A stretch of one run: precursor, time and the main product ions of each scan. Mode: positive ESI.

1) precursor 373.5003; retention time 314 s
147.070 29
151.044 36
162.066 60
187.855 35
193.119 45
211.013 36
253.216 35
254.247 100
255.252 56
275.066 38
277.152 49
313.212 86
351.174 33
358.069 30

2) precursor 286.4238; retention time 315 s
144.100 9
163.002 10
205.994 10
211.025 7
227.960 10
229.227 14
240.234 9
240.882 8
243.142 8
252.232 13
268.263 100
269.264 29
270.264 11
284.199 7

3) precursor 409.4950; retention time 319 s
109.067 96
198.955 81
260.927 100
263.873 73
268.261 77
270.976 58
275.194 87
298.999 50
351.073 67
392.280 87
394.281 79
395.233 54
400.082 79
407.242 71

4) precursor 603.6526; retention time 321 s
227.124 97
229.028 58
263.123 45
328.891 48
397.222 64
415.229 84
416.228 77
417.231 55
429.243 43
453.185 45
486.722 55
567.312 63
585.333 70
600.350 100

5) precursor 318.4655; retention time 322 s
107.081 39
183.037 46
222.101 50
245.004 45
259.082 42
260.959 38
279.236 35
282.276 100
289.080 51
300.292 91
301.291 51
302.294 38
316.226 40
316.934 49

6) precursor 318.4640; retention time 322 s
131.087 21
208.178 23
225.121 22
236.095 22
246.826 23
248.009 23
257.113 27
280.268 28
282.281 23
285.109 25
300.292 45
300.322 25
301.291 24
316.318 100

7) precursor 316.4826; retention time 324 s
151.073 100
167.110 57
175.045 62
177.022 56
197.770 54
214.135 72
237.105 67
245.088 80
255.059 87
269.060 80
279.235 74
299.168 54
299.194 56
300.280 59

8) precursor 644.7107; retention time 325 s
191.987 97
199.167 76
205.118 86
245.135 75
361.201 86
408.468 88
412.863 100
419.076 86
468.766 83
580.365 85
583.355 73
612.877 92
636.639 85
641.367 76

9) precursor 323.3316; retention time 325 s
133.064 91
137.093 67
141.068 65
150.985 58
167.082 57
176.079 58
191.088 60
233.145 63
265.132 57
285.276 99
293.148 62
295.209 64
308.144 58
321.203 100

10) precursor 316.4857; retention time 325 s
133.097 55
182.056 60
196.215 72
214.977 69
230.204 40
233.887 66
254.031 81
266.085 47
281.202 83
286.869 64
290.941 79
297.288 78
301.215 55
314.319 100

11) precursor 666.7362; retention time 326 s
135.086 44
199.169 73
265.141 37
293.127 32
323.028 44
364.126 34
455.213 32
506.973 38
547.770 46
549.294 65
577.938 43
629.266 35
664.361 100
664.644 46

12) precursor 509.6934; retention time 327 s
157.015 18
170.832 20
191.037 23
249.224 20
266.147 18
266.209 100
267.210 24
291.121 22
322.056 19
349.287 18
382.973 19
417.103 20
429.165 19
507.297 24

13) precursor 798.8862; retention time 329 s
148.061 65
164.125 85
178.848 60
283.120 64
352.376 72
359.033 61
365.144 64
369.197 65
457.176 68
479.288 67
490.946 84
630.144 79
705.233 100
743.129 88

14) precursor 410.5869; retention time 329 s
152.104 68
169.996 65
207.100 74
261.042 73
309.931 65
321.203 100
345.192 64
347.666 83
362.101 64
366.199 82
373.237 74
375.158 99
402.769 79
403.288 64

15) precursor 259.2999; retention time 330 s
124.126 66
151.005 71
166.974 59
173.010 69
195.012 69
196.011 93
196.092 90
200.119 76
216.997 86
239.048 72
249.984 83
257.104 100
257.173 91
257.246 76

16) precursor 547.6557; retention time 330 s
165.089 73
252.156 68
311.151 73
349.196 67
363.249 82
435.278 65
447.232 68
487.007 95
500.942 73
503.448 73
527.288 78
531.619 100
539.493 90
545.276 65

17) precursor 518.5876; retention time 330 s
115.037 64
184.077 73
278.080 72
306.968 64
307.041 70
310.113 72
357.206 69
391.260 81
404.244 78
415.243 61
472.244 100
501.276 81
515.114 89
515.367 66

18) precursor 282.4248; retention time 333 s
97.063 100
110.100 85
212.061 65
221.224 58
223.000 69
232.098 67
238.108 71
247.853 95
252.270 71
262.056 87
263.201 67
264.274 93
265.135 91
266.280 64

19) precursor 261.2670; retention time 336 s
126.096 98
136.003 93
221.858 51
223.054 58
244.089 77
259.082 47
259.165 100
259.306 28

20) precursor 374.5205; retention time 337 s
95.087 11
120.096 10
167.857 12
185.119 11
185.219 9
243.021 11
255.230 100
256.237 45
258.727 9
296.143 11
303.076 9
303.998 11
308.046 10
349.160 11

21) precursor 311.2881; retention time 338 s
91.057 19
103.080 20
123.080 15
142.938 100
162.102 17
168.022 18
182.206 16
203.823 14
203.855 14
249.227 17
270.282 15
285.193 17
295.681 14
296.232 14

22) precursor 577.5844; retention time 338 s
193.983 9
223.128 9
292.116 9
301.170 9
311.123 100
312.129 22
313.124 9
333.199 11
383.140 10
434.229 9
460.313 9
462.322 11
491.107 10
513.278 9

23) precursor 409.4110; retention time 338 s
139.981 93
148.946 85
201.976 94
235.139 74
275.195 76
280.095 74
284.119 76
305.155 70
306.104 76
353.251 91
379.170 74
394.684 98
407.198 87
407.230 100

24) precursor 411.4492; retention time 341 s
121.957 74
185.013 81
221.858 84
314.121 100
328.166 67
337.195 81
341.223 60
366.157 48
370.104 72
371.119 86
373.277 53
381.117 93
383.740 52
408.726 93

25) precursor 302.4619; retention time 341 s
84.932 22
215.056 36
229.028 33
233.117 55
242.156 28
249.173 40
282.274 26
283.083 27
284.292 100
285.294 69
287.172 35

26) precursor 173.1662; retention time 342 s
107.001 79
116.996 74
118.071 89
129.113 100
130.014 76
131.929 84
132.002 89
133.074 89
146.082 23
148.997 58
154.960 84
158.124 55

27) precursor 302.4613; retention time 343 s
180.144 100
214.100 70
221.088 74
229.028 32
233.136 76
236.248 78
254.275 90
264.264 76
265.180 88
265.242 54
284.292 56
300.321 80
300.898 68

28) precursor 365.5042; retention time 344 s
151.073 78
209.044 54
213.181 72
267.128 52
291.868 65
311.226 80
319.213 98
322.221 85
325.135 83
330.390 50
333.330 100
363.166 50
363.219 52
363.253 50

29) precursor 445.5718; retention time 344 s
135.000 93
136.989 62
167.105 62
182.991 62
189.161 73
198.213 76
251.191 75
254.189 76
326.312 73
364.244 62
375.143 100
389.075 84
413.474 80
429.243 71

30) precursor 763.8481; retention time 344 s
151.120 100
193.081 75
199.163 78
271.989 76
407.198 80
416.218 81
580.308 78
591.327 78
597.366 73
609.370 86
642.598 81
692.697 68
760.446 66
761.412 93

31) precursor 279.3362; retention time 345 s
74.939 96
110.104 82
151.073 78
151.110 27
190.927 73
241.927 63
263.210 82
265.115 100
271.035 92
277.142 61
277.215 65

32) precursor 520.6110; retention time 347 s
104.107 40
124.998 29
166.065 37
184.071 100
258.986 32
264.160 29
314.996 30
372.427 32
397.662 30
407.901 32
415.410 29
421.254 30
449.263 32
497.155 36

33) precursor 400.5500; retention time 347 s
128.950 18
134.104 18
164.147 19
172.072 16
194.932 16
240.271 17
270.973 12
281.246 100
284.246 18
319.124 17
319.213 17
339.127 16
349.011 12
382.291 12

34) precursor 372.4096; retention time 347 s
112.008 73
162.017 86
170.926 55
174.869 43
186.130 80
239.125 64
242.915 79
268.267 80
284.125 100
295.089 70
327.211 63
363.181 79
370.203 73

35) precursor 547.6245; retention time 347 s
115.955 82
129.072 98
203.142 80
227.204 82
238.184 100
289.175 77
316.757 93
325.159 75
359.048 86
464.051 93
489.236 95
533.787 95
537.222 91
545.253 73

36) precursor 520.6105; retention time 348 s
104.106 100
107.085 29
124.997 34
133.081 29
183.177 31
184.076 35
197.220 34
280.918 29
373.246 31
401.932 31
437.224 34
465.871 34
517.316 55
518.961 31

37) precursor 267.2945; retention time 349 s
79.004 60
109.100 58
111.119 92
137.131 67
162.132 27
163.114 68
165.044 55
165.167 57
182.951 100
203.140 77
205.019 25
221.035 80
224.098 65
243.257 67

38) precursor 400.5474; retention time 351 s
123.872 73
149.128 87
185.891 71
224.894 68
252.021 63
281.062 100
281.249 82
282.244 71
282.274 86
314.220 68
315.219 52
341.142 70
347.204 61
357.140 63

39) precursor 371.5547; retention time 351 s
95.088 59
125.094 61
146.178 55
239.128 65
268.219 57
278.210 64
282.273 89
299.188 69
310.226 65
311.127 59
346.944 54
350.761 72
351.242 69
369.260 100

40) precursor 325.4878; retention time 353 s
123.127 52
136.993 74
142.934 82
184.035 74
195.137 44
203.023 73
231.077 59
268.271 48
281.294 100
284.015 52
285.273 96
286.084 49
323.214 47
323.246 59

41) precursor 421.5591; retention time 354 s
113.008 79
116.000 79
176.927 79
216.781 88
267.229 66
288.918 73
295.119 100
296.282 75
300.918 77
303.977 75
334.049 71
347.166 84
356.188 77
384.106 73

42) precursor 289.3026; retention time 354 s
115.155 37
149.943 48
161.055 50
177.020 51
184.105 35
193.113 26
228.944 43
233.088 100
233.208 11
273.224 45
287.142 17

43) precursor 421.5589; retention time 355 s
126.051 65
167.012 65
213.181 66
270.121 71
277.175 100
296.061 56
319.277 84
321.146 74
327.676 59
331.023 75
351.159 72
351.931 59
359.233 54
402.122 63

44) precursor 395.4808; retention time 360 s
248.238 66
265.897 47
273.129 49
284.803 51
300.111 60
321.328 63
355.148 100
355.183 53
356.155 82
357.144 70
360.263 56
366.663 60
385.246 48
393.208 47

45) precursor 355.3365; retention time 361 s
110.981 35
163.145 32
229.085 37
245.103 33
275.161 37
291.205 32
313.181 100
313.269 41
314.184 32
331.183 48
332.672 32
338.338 49
339.344 40
339.673 33

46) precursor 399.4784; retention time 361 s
187.149 60
192.881 63
296.290 68
319.127 55
326.711 56
332.952 58
338.127 55
355.146 60
356.151 70
357.143 100
360.327 62
369.273 60
380.305 58
397.170 62

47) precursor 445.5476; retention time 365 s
109.102 83
133.086 89
136.933 59
147.913 92
305.099 57
313.198 51
322.323 100
365.110 54
384.247 52
406.307 54
407.162 78
428.683 63
443.186 59
443.331 57

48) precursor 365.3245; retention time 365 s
233.887 98
237.074 85
243.092 94
247.123 62
256.902 83
257.183 83
257.985 89
305.009 94
309.165 70
327.211 72
345.208 96
353.153 62
361.855 72
363.197 100

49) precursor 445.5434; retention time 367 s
173.077 88
174.104 82
242.172 78
279.729 100
292.909 72
309.200 75
357.143 73
402.015 72
410.207 75
427.913 78
435.677 80
443.194 75
443.399 85
443.973 75

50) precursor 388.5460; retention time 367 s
132.100 73
141.021 60
167.077 58
177.118 67
197.099 98
268.985 75
271.140 75
275.261 73
283.259 67
284.263 78
299.181 60
341.190 53
353.049 62
386.280 100

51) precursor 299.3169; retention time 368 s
109.106 45
129.049 42
145.122 50
195.004 43
233.111 51
239.082 40
242.147 40
253.257 37
257.246 100
258.244 37
260.127 40
264.277 34
264.957 48
297.158 40

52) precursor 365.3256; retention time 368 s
157.087 70
158.961 76
165.054 69
209.847 67
260.953 74
262.804 76
289.084 59
299.168 100
300.177 87
325.138 78
325.210 70
344.181 57
361.420 61
363.159 61

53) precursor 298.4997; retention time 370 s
121.099 94
165.919 83
209.190 90
221.147 81
235.237 100
239.230 50
258.247 42
281.212 75

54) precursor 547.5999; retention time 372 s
135.116 43
143.103 45
228.128 46
242.060 43
310.233 40
325.766 58
331.226 51
379.127 41
394.186 39
455.043 42
457.163 39
491.541 41
544.334 100
545.353 69

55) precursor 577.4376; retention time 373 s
150.026 75
152.056 69
193.042 66
275.122 69
280.995 74
337.155 79
339.681 76
341.060 100
365.139 65
472.275 63
496.179 69
528.545 72
558.740 81
574.980 96

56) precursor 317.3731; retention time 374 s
92.979 79
140.969 58
204.082 55
227.159 10
277.169 50
286.054 61
315.130 45
315.183 73
315.221 100
315.353 31

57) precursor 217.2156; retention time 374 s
96.906 24
135.113 76
157.117 57
163.099 16
174.992 47
179.096 39
182.219 100
215.123 73

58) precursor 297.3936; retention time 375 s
95.083 63
109.104 98
111.075 62
160.986 85
167.139 38
179.138 100
226.949 62
227.927 96
243.160 67
251.200 69
257.250 71
267.199 100
279.230 63
295.244 69

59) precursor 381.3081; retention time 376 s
119.084 40
135.004 36
149.911 45
211.794 39
278.963 35
297.236 100
300.266 62
315.010 24
319.191 22
343.221 56
379.146 36
379.218 52

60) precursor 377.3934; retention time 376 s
233.084 11
235.838 17
244.873 15
262.997 14
277.884 11
283.220 13
283.267 18
292.286 15
297.238 100
298.232 12
321.699 24
357.191 16
357.222 23
361.230 13

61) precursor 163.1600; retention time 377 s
105.032 100
106.039 32
119.085 15
134.097 25
135.039 28
144.069 27
149.121 22
161.105 61

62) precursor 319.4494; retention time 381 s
133.084 70
151.113 100
209.260 64
258.244 89
275.264 68
317.206 75

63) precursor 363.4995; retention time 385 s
124.986 75
177.110 73
193.125 85
195.122 100
212.237 60
252.982 79
255.234 79
257.240 75
301.281 60
314.146 83
323.164 83
341.693 88
361.193 63
361.237 88

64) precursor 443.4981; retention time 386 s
95.084 17
167.105 19
195.121 31
196.123 21
248.982 17
257.248 22
363.155 20
363.307 100
364.312 32
365.327 19
383.155 17
387.182 29
401.062 17
441.271 20

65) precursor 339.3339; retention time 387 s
105.030 98
142.937 65
195.062 73
236.022 73
260.095 75
264.238 100
273.958 71
297.889 65
298.126 75
301.139 85
308.990 63
316.138 40
337.105 92
337.232 94

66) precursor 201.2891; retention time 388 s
128.943 35
158.961 80
161.002 100
170.066 68
182.118 27
184.956 100

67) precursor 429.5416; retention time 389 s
184.164 37
219.204 35
304.106 34
307.000 34
309.276 100
310.285 35
324.321 83
325.325 39
347.689 38
386.704 39
390.289 36
400.688 39
401.218 40
427.196 34

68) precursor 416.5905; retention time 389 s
127.075 28
147.824 28
151.122 42
183.172 28
228.213 48
252.131 38
297.277 100
298.280 52
305.241 48
321.235 32
352.779 31
353.707 28
354.014 34
377.173 41

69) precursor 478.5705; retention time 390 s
139.953 21
146.068 26
243.105 22
245.023 22
258.128 19
271.114 25
285.137 21
373.980 19
405.093 23
405.216 42
434.264 100
434.756 25
435.259 40
476.311 21

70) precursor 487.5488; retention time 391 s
133.083 20
136.031 19
158.900 20
169.076 19
239.150 28
379.926 20
407.341 33
408.363 20
445.219 22
456.168 22
484.250 18
484.350 19
485.288 100
485.787 76

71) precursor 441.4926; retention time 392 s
111.044 64
199.009 65
216.860 59
257.205 57
287.148 49
340.319 100
356.707 51
363.124 62
379.332 53
423.352 55
425.385 53
433.177 57
433.268 65
439.265 69

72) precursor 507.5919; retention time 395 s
143.077 78
155.069 75
166.078 95
215.088 87
226.101 80
243.781 72
245.132 67
315.007 85
362.938 65
382.202 68
389.746 65
412.434 100
429.326 68
472.201 75

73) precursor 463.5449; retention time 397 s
128.965 88
209.902 79
226.958 81
232.131 66
235.163 85
366.148 69
368.849 60
376.983 68
403.188 71
409.200 72
418.200 81
432.266 72
439.903 66
461.279 100

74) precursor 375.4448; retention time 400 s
128.954 78
170.196 66
186.921 67
200.781 66
222.935 67
259.073 69
275.750 45
315.145 62
319.302 69
338.172 100
355.146 72
363.326 91
372.351 10
373.108 34

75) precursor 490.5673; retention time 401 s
124.999 79
153.098 100
193.097 72
201.154 72
254.142 82
341.197 67
374.912 68
410.171 74
420.895 68
445.694 79
450.158 91
480.304 70
488.151 84
488.252 75

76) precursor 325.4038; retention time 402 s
134.998 54
141.170 71
174.143 79
182.997 59
222.113 64
242.853 63
248.150 72
253.143 58
256.883 64
283.260 55
284.062 75
285.278 100
286.283 55
323.252 76

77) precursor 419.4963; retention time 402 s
110.019 48
113.061 64
199.085 48
218.954 67
267.157 48
273.175 45
312.297 72
323.221 59
328.335 55
329.689 49
348.324 61
416.373 100
417.372 100
417.444 51

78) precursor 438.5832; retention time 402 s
125.989 81
135.000 81
247.014 94
279.226 65
322.728 100
327.993 57
332.952 57
352.193 59
362.317 81
371.176 70
373.180 78
397.293 91
421.283 94
436.396 61

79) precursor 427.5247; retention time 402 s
133.086 83
239.122 54
275.066 52
301.163 55
311.292 49
322.317 46
324.325 49
325.217 48
341.197 55
389.794 55
411.300 55
424.773 98
425.188 62
425.287 100

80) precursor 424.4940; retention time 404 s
209.049 58
215.955 100
249.139 97
253.127 85
272.153 62
280.125 65
322.317 65
357.143 77
364.000 57
385.187 66
389.173 71
389.420 58
402.214 65
411.042 57

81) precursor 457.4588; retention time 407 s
142.934 100
151.037 88
237.145 62
313.208 73
317.154 55
318.215 67
319.704 70
368.689 56
383.195 73
391.197 53
415.256 78
421.218 52
455.187 61
455.310 72

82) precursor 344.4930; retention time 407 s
106.083 100
205.791 56
209.041 63
209.153 43
245.219 43
249.082 13
262.933 32
283.281 37
303.229 46
307.261 32
309.844 41
326.302 40
327.276 50
342.260 26

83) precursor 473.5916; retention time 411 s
244.158 60
255.228 51
270.969 100
280.981 53
293.172 56
305.134 70
354.418 55
375.317 51
387.186 53
413.223 74
455.383 52
456.356 47
469.874 47
471.351 46

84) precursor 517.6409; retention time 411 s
133.081 84
155.096 82
177.112 80
208.067 80
221.112 93
243.123 100
283.264 91
285.169 78
383.183 80
436.679 100
505.683 100
506.400 95
514.171 89
514.365 80

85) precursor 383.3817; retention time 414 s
129.984 59
158.963 59
262.111 68
310.720 71
323.260 64
332.081 78
338.343 71
341.214 100
342.120 70
349.383 64
357.102 61
380.170 64
381.294 61
381.327 67

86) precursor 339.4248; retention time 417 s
81.930 51
156.948 26
193.111 32
225.106 36
291.168 53
297.168 60
300.170 56
301.070 60
301.139 53
318.094 36
337.102 100
337.152 36

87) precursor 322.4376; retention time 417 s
95.879 82
158.051 100
177.123 80
210.081 36
212.107 96
217.197 51
261.187 82
265.210 76
275.201 69
310.016 38

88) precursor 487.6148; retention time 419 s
105.069 39
135.005 52
176.113 38
189.087 38
255.227 100
317.076 37
339.244 52
342.249 36
350.257 43
351.241 41
447.346 37
485.304 52
485.397 39
485.790 51

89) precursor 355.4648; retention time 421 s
149.135 55
202.207 62
223.910 51
239.236 63
264.966 70
313.289 100
314.220 44
331.302 82
332.320 43
337.268 41
338.287 59
339.182 44
339.292 41
352.686 41

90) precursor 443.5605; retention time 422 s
97.069 81
119.080 65
133.099 70
147.113 61
214.021 51
238.747 25
250.904 60
301.716 90
329.685 100
368.398 84
374.966 58
401.221 60
441.327 74
441.762 61

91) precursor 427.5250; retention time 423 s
226.946 84
289.148 92
311.292 74
326.190 60
328.130 100
341.675 64
379.658 80
381.203 54
387.354 78
389.428 86
419.920 60
425.274 86
425.327 90
425.360 66

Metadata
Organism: Homo sapiens
Instrument: maXis
Clinical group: healthy
Method: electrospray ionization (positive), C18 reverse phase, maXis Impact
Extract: ethanol-water (1:1)
Material: skin swab
Data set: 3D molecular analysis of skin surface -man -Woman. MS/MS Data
